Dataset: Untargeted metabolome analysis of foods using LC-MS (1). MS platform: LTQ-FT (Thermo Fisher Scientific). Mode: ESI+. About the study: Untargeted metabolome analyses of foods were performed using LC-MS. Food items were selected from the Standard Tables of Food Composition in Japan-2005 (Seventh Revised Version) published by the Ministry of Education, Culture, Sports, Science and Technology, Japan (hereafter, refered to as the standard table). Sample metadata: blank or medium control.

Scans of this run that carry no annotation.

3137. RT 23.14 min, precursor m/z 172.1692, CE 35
90.120 0.05 / 98.052 0.08 / 112.145 0.13 / 112.850 0.12 / 115.920 0.13 / 125.851 0.30 / 148.980 0.10 / 152.067 0.20 / 153.941 1.00 / 155.159 0.39

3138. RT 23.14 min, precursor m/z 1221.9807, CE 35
512.113 0.03 / 634.206 0.25 / 677.941 0.15 / 746.379 0.17 / 786.222 0.29 / 857.916 0.18 / 866.503 0.07 / 878.215 0.19 / 890.025 0.20 / 957.872 0.10 / 978.123 0.52 / 990.092 1.00 / 991.417 0.07 / 1090.122 0.93 / 1091.025 0.12 / 1091.660 0.13 / 1108.271 0.05 / 1176.282 0.04

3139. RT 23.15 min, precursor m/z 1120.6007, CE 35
459.756 0.16 / 778.244 0.23 / 890.008 0.46 / 989.784 0.12 / 990.386 0.11 / 1076.476 1.00

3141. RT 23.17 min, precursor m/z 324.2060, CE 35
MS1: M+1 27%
268.154 1.00

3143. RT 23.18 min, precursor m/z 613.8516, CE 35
576.788 1.00

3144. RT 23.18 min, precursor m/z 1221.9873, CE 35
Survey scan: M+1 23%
512.052 0.18 / 654.102 0.04 / 666.947 0.27 / 778.138 0.14 / 779.253 0.28 / 866.426 0.11 / 878.111 0.35 / 890.168 0.65 / 891.667 0.16 / 955.886 0.06 / 970.871 0.08 / 978.386 0.30 / 979.306 0.26 / 990.101 1.00 / 1057.976 0.11 / 1089.953 0.96 / 1090.794 0.07 / 1144.190 0.05

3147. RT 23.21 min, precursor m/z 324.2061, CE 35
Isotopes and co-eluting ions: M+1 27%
268.235 1.00

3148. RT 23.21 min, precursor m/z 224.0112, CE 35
180.051 0.09 / 182.984 1.00 / 200.856 0.13 / 204.092 0.06 / 207.174 0.36 / 208.061 0.03

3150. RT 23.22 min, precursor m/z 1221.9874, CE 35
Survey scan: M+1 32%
509.767 0.03 / 534.180 0.08 / 668.223 0.08 / 746.205 0.06 / 778.187 0.27 / 858.093 0.08 / 877.972 0.24 / 879.011 0.17 / 890.251 0.17 / 958.047 0.04 / 970.197 0.04 / 978.301 0.30 / 990.159 0.86 / 991.065 0.06 / 991.725 0.06 / 1090.008 1.00 / 1091.114 0.11 / 1108.019 0.07

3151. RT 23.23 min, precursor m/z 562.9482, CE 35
404.024 0.21 / 427.083 0.55 / 507.967 0.96 / 539.393 0.63 / 540.363 0.78 / 543.515 0.54 / 544.896 1.00

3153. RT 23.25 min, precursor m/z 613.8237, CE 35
551.690 1.00 / 596.185 0.44

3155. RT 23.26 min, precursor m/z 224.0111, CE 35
179.995 0.06 / 182.904 1.00 / 207.058 0.37 / 208.073 0.06 / 212.261 0.06
